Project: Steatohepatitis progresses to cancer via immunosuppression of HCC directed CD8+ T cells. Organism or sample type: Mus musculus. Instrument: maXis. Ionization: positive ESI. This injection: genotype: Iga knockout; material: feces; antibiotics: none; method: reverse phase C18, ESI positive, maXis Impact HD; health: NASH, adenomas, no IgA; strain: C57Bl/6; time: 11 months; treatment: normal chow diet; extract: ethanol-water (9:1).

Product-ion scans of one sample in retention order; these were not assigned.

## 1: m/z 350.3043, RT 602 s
mz,intensity
81.0669,3
119.0862,4
124.0911,2
133.0871,3
145.0533,3
153.1442,3
181.0688,4
195.1089,3
218.1583,3
257.1811,5
290.1503,3
293.1139,2
308.6887,3
325.2045,2
348.3674,2
350.3047,100

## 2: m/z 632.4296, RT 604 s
mz,intensity
101.0689,5
111.1114,2
173.0210,5
179.1286,2
179.1576,3
198.0523,8
211.7983,2
216.0629,100
217.0669,4
218.0667,2
242.1963,3
259.1369,2
263.1216,3
283.1823,2
337.2434,3
350.0853,3
376.3283,2
417.3748,4
439.2600,2
456.7660,2
594.4797,3
609.5010,2
629.3077,3
629.4409,3
629.4858,5
630.4553,4
630.5196,3
632.4248,8

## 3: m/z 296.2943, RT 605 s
mz,intensity
81.0659,59
95.0857,28
100.0749,38
122.0939,45
153.1653,38
168.1333,31
177.1547,31
191.1816,37
222.9373,24
224.0398,34
237.1108,44
240.2290,24
243.1695,35
247.2383,100
252.1644,31
263.1523,32
274.9176,35
277.2131,28
279.2301,31
281.2729,17

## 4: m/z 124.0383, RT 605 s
mz,intensity
80.0462,6
83.0537,5
96.0447,9
124.0389,100

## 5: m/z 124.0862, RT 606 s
mz,intensity
80.0484,6
124.0874,100

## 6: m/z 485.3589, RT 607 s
mz,intensity
116.9949,1
187.0994,1
188.0670,1
199.0763,1
252.9697,1
269.9775,1
306.7412,1
313.7213,1
314.3009,1
347.2668,1
351.2390,1
378.3425,1
431.2073,1
437.0164,1
445.2152,1
447.2780,1
453.3422,1
456.7521,1
465.3851,1
466.3689,1
477.2611,1
478.1213,1
482.2693,1
482.3644,2
482.4145,1
483.3136,2
483.3808,23
485.3630,100

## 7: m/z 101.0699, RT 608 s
mz,intensity
88.0197,10
98.0079,12
99.0032,8
101.0691,100

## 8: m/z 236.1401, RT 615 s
mz,intensity
95.0836,11
115.0346,9
121.1027,12
136.0790,9
166.9855,10
174.9762,7
177.1205,13
186.1276,30
195.1337,100
204.1370,48
204.1649,8
219.0210,9
231.0846,9

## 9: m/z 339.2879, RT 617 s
mz,intensity
95.0857,4
114.0869,6
123.1180,5
139.0762,4
145.0637,3
147.1174,8
149.1077,6
163.1093,4
195.2219,4
207.1877,5
229.1942,5
239.0950,6
255.8963,3
266.0986,4
291.1881,5
317.7339,3
337.1680,5
337.2708,86
339.2870,100

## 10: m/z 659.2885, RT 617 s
mz,intensity
149.0238,1
207.0154,1
241.2569,1
255.2661,1
271.2368,1
278.8717,1
283.1232,1
334.2042,2
339.2872,25
340.2903,7
341.2639,2
343.2551,2
345.2095,4
347.2615,2
348.2859,3
363.2198,3
380.2243,2
448.2818,1
527.1938,1
638.3152,2
639.3088,2
656.4221,2
656.4593,2
657.4053,3
657.4387,2
657.4849,4
657.5297,2
659.2872,100

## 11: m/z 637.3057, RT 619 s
mz,intensity
119.0872,1
147.1150,1
161.1324,1
175.0191,1
227.0497,2
228.0498,1
239.0471,1
337.0243,12
338.0240,1
393.0888,10
394.0889,3
469.1158,2
525.1818,9
526.1849,3
581.2448,39
582.2457,12
583.2544,2
634.4506,1
635.3905,1
635.4812,3
637.3051,100

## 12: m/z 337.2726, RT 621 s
mz,intensity
95.0840,1
107.0840,1
124.1162,1
151.1480,1
176.7868,1
187.1373,1
188.1232,1
209.1841,1
219.0427,1
229.9189,1
239.1047,1
251.0586,1
253.1557,1
255.2403,1
259.0003,1
278.2885,1
279.7282,1
294.2297,1
304.2458,1
313.2105,1
317.2018,1
317.2996,1
331.2194,1
335.2231,1
335.2552,2
335.2982,1
337.2734,100

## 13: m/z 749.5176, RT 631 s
mz,intensity
133.0886,2
154.0946,3
157.1305,2
183.0445,2
184.0727,17
213.0899,2
234.0463,2
245.2366,2
279.0682,2
311.2914,2
313.2051,2
325.2425,2
331.7133,2
365.2649,5
407.1967,2
407.2411,12
408.2433,4
418.3215,5
419.3258,2
437.2008,2
525.8988,3
584.9474,2
737.8673,2
746.4850,3
746.5974,10
747.5080,4
747.6259,3
749.5193,100

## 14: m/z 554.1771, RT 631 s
mz,intensity
207.0287,7
208.0324,9
223.0238,7
223.0650,60
224.0642,13
225.0453,58
226.0434,11
265.0224,11
267.0009,11
281.0485,14
283.0471,7
285.0067,17
286.0090,11
297.0864,13
299.0625,30
341.2376,6
355.0665,43
356.0759,17
357.0727,6
371.1026,100
372.1034,31
373.1045,29
430.0858,9
445.3699,6
519.1642,6
551.3091,10
551.3784,7
552.5507,29

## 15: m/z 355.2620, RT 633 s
mz,intensity
132.0824,2
137.1417,2
145.1021,1
199.1074,1
205.1291,1
230.1426,1
243.0529,3
267.0026,1
273.9583,2
283.2447,1
294.2227,2
310.2845,1
313.2376,1
313.2768,1
313.3811,1
313.9145,1
322.1376,1
322.1815,2
330.2354,1
331.2984,1
335.1663,2
336.2238,1
348.7533,2
353.1709,1
353.2065,1
353.2674,10
353.3047,11
355.2627,100

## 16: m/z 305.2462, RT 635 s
mz,intensity
90.9745,3
96.0767,2
117.0682,5
143.0777,3
151.1505,3
166.0590,2
188.1517,4
212.2406,5
245.1263,3
247.9389,3
258.0818,3
271.2355,2
303.1667,2
305.2435,100

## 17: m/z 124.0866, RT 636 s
mz,intensity
80.0485,4
124.0860,100

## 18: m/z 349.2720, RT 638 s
mz,intensity
84.0831,2
161.1332,1
206.7865,1
219.1242,1
235.1054,1
247.0963,1
262.0911,1
293.2262,1
296.8234,1
300.2901,1
331.2707,1
347.1848,1
347.2682,2
347.3089,2
347.3938,1
349.2735,100

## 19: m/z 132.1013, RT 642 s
mz,intensity
77.0654,2
86.0949,88
109.0183,3
112.0182,2
118.9565,2
121.0292,3
132.1010,100

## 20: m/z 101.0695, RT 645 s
mz,intensity
88.9987,9
91.0049,6
101.0695,100

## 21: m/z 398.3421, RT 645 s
mz,intensity
80.0577,10
83.0843,14
88.1076,10
96.0854,11
108.0868,12
116.0040,13
121.1007,13
122.1012,13
135.1182,10
156.1356,12
163.0184,12
199.1539,12
205.1913,14
211.1414,13
216.1810,12
222.0716,16
223.1464,11
234.1784,11
243.0733,12
251.2283,11
269.8730,13
271.2042,10
299.1647,12
371.1665,12
383.3339,14
396.3395,19
396.8234,12
398.3447,100

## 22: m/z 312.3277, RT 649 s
mz,intensity
95.0835,6
97.0586,5
140.0685,7
142.1204,8
143.0220,4
157.0403,5
170.1395,4
170.9949,8
247.2431,13
265.2433,6
271.0868,6
271.2805,19
275.2734,4
296.2366,4
310.0962,6
310.3100,19
312.3299,100

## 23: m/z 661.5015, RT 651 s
mz,intensity
337.2359,46
338.2400,9
339.2415,2
347.2589,10
348.2647,3
520.4742,2
658.4052,1
658.4780,2
659.4218,1
659.4764,2
661.5024,100

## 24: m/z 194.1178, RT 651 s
mz,intensity
107.0452,9
109.0702,11
135.0027,4
135.0449,30
136.1163,10
185.0108,9
194.1187,100

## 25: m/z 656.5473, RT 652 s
mz,intensity
97.0966,5
123.1184,10
125.0927,4
131.0864,5
133.1014,4
137.1314,5
152.1181,4
159.1364,5
161.1365,5
173.1182,10
261.2226,13
279.2307,31
280.2343,4
297.2460,28
298.2489,7
315.2513,26
316.2625,8
325.2715,30
337.2370,100
338.2413,6
343.3446,5
347.2557,38
637.5060,5
653.3973,4
653.5132,5
654.3434,6
654.4673,5
654.5142,7

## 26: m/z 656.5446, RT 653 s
mz,intensity
81.0692,6
109.1051,5
173.1306,4
179.1439,4
184.0747,5
202.1712,5
216.0682,9
243.2224,4
251.2389,4
261.2224,7
279.2353,22
280.2350,10
297.2444,16
298.2454,7
306.8662,4
307.2666,9
315.2540,16
316.2581,5
325.2780,21
326.2847,4
337.2361,100
338.2372,8
347.2572,28
515.3590,4
637.3931,4
653.4651,12
653.5225,4
654.4404,5

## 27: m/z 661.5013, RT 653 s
mz,intensity
184.0744,1
216.0639,4
217.0637,1
337.2367,44
338.2416,9
339.2386,1
347.2575,8
348.2589,2
524.4990,2
658.4613,1
659.4763,2
661.5011,100

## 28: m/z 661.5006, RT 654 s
mz,intensity
216.0634,9
234.1079,1
337.2363,41
338.2367,11
347.2578,11
348.2667,3
409.1593,1
524.5109,5
658.4327,1
658.4803,1
659.4713,3
659.5035,2
661.4999,100

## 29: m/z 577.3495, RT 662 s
mz,intensity
117.0675,3
145.0996,2
159.1086,2
184.0729,4
204.0835,6
228.1837,3
229.0866,3
233.1718,3
253.9639,2
267.0632,3
279.2335,3
281.0042,2
285.1695,2
291.2316,2
297.0185,3
315.0125,2
344.3579,2
358.2873,2
366.2028,2
389.3467,5
397.3592,2
417.4248,2
574.4133,4
574.4843,3
575.3574,4
575.4199,5
575.4681,7
577.3492,100

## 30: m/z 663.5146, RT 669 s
mz,intensity
115.0849,3
145.0973,2
149.1075,3
185.9763,3
207.1326,3
252.2690,8
257.2327,3
294.2727,4
337.2334,14
338.1992,3
363.2579,5
396.0938,5
437.1100,3
443.2610,3
522.4454,5
522.4924,37
523.4841,8
523.5956,2
524.4682,4
524.5085,9
549.3274,3
642.5468,3
649.5266,3
660.3906,2
660.4764,8
660.5222,6
661.4965,59
663.5143,100

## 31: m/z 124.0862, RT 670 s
mz,intensity
83.0594,1
93.8944,2
124.0867,100

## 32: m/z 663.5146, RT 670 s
mz,intensity
186.1258,4
198.2247,4
203.0949,4
252.2685,10
253.2176,8
270.2830,6
280.1226,4
301.2252,7
312.2870,8
313.2914,4
337.2411,7
352.2449,5
360.9745,4
438.7221,4
522.4911,71
523.4918,35
524.5060,9
539.6863,4
553.8418,4
597.4142,4
603.3488,5
619.3949,5
649.4830,4
660.1848,5
660.4769,5
661.2799,4
661.5001,38
663.5176,100

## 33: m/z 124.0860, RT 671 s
mz,intensity
78.0302,3
83.0574,6
85.0407,3
106.0263,2
115.9609,3
124.0861,100

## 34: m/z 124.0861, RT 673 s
mz,intensity
123.0906,16
123.9922,2
124.0384,34
124.0867,100

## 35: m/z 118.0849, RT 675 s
mz,intensity
77.9385,3
97.0154,4
118.0850,100

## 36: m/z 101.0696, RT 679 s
mz,intensity
89.0009,9
98.0058,9
101.0689,100

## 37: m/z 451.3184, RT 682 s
mz,intensity
75.0412,2
79.0213,3
98.9823,11
111.1103,2
123.0425,4
125.1320,4
155.0096,30
156.0134,2
157.0160,3
165.0920,4
166.0917,4
183.0422,100
183.1758,3
184.0446,2
190.0519,3
267.2657,4
267.3070,2
307.3023,2
325.3104,5
347.3096,3
431.3855,4
432.3823,3
448.2913,5
448.3893,2
449.2439,4
449.3051,4
449.3564,6
451.3149,16

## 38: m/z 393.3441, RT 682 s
mz,intensity
83.0832,100
85.0644,36
95.0815,30
135.1160,27
151.1487,26
160.1221,29
183.1156,33
184.1216,27
195.1209,27
212.0704,30
213.1609,27
226.1143,27
228.2662,34
234.2018,30
253.1903,65
281.2188,28
297.2597,36
301.2853,33
309.2573,28
310.2632,34
329.1993,36
345.3409,37
347.2566,64
371.2772,30
388.0120,33
391.1809,31
391.3156,52
391.3659,28

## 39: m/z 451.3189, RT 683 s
mz,intensity
97.1001,6
98.9841,13
111.1143,7
123.0467,4
123.1133,3
125.1307,7
127.0131,8
155.0103,37
165.0780,3
183.0406,100
196.0331,2
201.0577,3
237.0579,3
376.2618,3
379.1285,3
391.8247,3
394.2503,3
431.3996,10
432.3998,5
433.3133,4
433.7153,3
437.2928,2
448.2903,4
448.3633,3
449.2290,2
449.2971,5
449.3922,16
451.3189,39

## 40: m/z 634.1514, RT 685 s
mz,intensity
223.0777,8
225.0593,24
228.0463,11
257.2259,7
267.9968,9
269.0057,8
280.3111,7
284.0583,10
287.0145,16
299.0710,11
345.1678,7
349.2650,8
355.0717,7
356.0746,13
357.0768,9
358.0719,15
359.0697,6
374.0961,10
494.4911,35
495.2760,9
495.4950,20
630.5112,14
631.4005,8
631.4453,17
631.5206,10
632.4347,7
632.5250,11
634.1504,100

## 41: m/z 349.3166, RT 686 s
mz,intensity
85.1015,8
88.1108,7
107.0842,4
121.0786,4
121.0937,5
125.0551,2
135.1140,7
176.0763,4
198.1805,8
249.1792,5
282.9252,6
310.3072,4
316.2921,4
321.8926,5
331.3203,6
333.2350,3
346.3345,3
347.2204,4
347.2694,3
349.3189,100

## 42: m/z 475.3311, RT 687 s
mz,intensity
129.0689,3
158.0509,3
165.0656,2
171.1075,3
176.1035,2
183.0482,3
198.1337,4
199.1055,3
200.1100,5
200.1508,2
202.1232,5
214.1281,4
215.1266,3
216.1437,5
217.1489,2
228.1411,18
229.1419,4
230.1542,5
242.1591,7
245.1738,3
247.1257,4
258.0976,3
258.1866,100
259.1895,18
290.9932,2
460.3237,3
473.3035,25
473.3776,7

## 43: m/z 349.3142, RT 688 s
mz,intensity
83.0840,44
88.1043,67
140.0815,75
148.8509,39
156.1346,67
170.1465,56
179.1397,50
184.1679,83
189.1701,75
193.1997,83
217.8854,53
234.0978,67
236.9227,61
240.1211,69
240.2277,50
240.2668,58
279.9265,100
281.1613,33
282.2822,64
301.2899,69
309.9886,58
328.0820,97
331.3057,94
347.1443,61
347.2424,42

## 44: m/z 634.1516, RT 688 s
mz,intensity
83.0828,7
125.9514,7
133.0988,7
211.0098,8
216.1404,19
226.0430,8
227.1000,6
285.0156,10
287.0155,6
357.0801,10
358.0712,11
359.0654,7
372.0965,6
374.0983,8
375.0992,7
375.1206,7
422.3010,6
432.0875,6
484.4261,6
494.4911,43
495.4987,8
544.2218,7
631.3856,9
631.4542,23
631.5099,13
632.4600,15
632.5282,10
634.1566,100

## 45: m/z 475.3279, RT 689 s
mz,intensity
143.0715,5
148.9958,5
170.0960,3
202.1276,3
205.1244,5
213.1501,4
216.1386,6
217.1353,3
219.1276,3
242.1586,5
243.1541,7
253.0969,3
258.1854,100
259.1902,13
260.1879,4
308.8351,3
360.1601,2
367.3229,3
370.1960,3
375.3182,3
391.1647,3
436.2648,3
437.2491,2
445.2820,3
463.1783,4
468.2855,2
473.3017,60
473.3846,4

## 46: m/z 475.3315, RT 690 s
mz,intensity
130.9497,4
143.0168,4
160.1113,4
176.0616,3
183.0307,4
200.1100,6
203.1329,4
209.0963,3
215.1313,8
228.1391,10
243.1633,4
243.7624,4
257.9557,4
258.1864,100
259.1880,18
276.1595,3
290.1668,4
313.1722,6
360.1980,3
361.3383,5
393.8517,3
430.4578,4
432.3115,4
462.3086,4
473.3017,44
473.3614,10
473.4160,4
473.7716,4

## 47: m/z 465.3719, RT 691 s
mz,intensity
98.9836,4
127.0157,4
134.1073,3
155.0023,4
158.9586,4
184.0776,5
187.0428,4
204.0173,4
207.0144,4
238.9618,5
239.0210,4
244.0862,4
244.9102,3
265.2492,4
313.2792,5
368.2875,4
380.9947,4
405.2795,4
416.2439,4
417.3842,6
427.2607,5
429.3813,3
447.3531,4
451.3194,4
462.4135,4
462.8049,5
463.3400,11
465.3719,100

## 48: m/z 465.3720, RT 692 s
mz,intensity
112.0868,3
120.0636,5
121.0841,4
127.0397,4
145.0988,3
156.9566,4
159.9873,3
163.0726,5
171.0258,4
183.0401,5
204.0040,3
217.1927,3
219.0278,3
230.0491,3
268.8957,5
273.2036,5
299.0621,4
338.1047,4
378.1851,3
383.8164,7
403.3609,4
434.3153,4
435.3733,4
436.3679,4
445.2822,4
463.2808,3
463.3521,13
465.3706,100

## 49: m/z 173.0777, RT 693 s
mz,intensity
87.0403,13
130.0590,12
155.1040,9
157.9731,7
173.0778,100

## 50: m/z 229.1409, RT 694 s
mz,intensity
119.9769,8
142.0020,9
148.0858,3
163.9399,7
184.8909,7
194.1641,13
211.1657,6
229.1426,100

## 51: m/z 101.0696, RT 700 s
mz,intensity
94.9404,7
101.0697,100
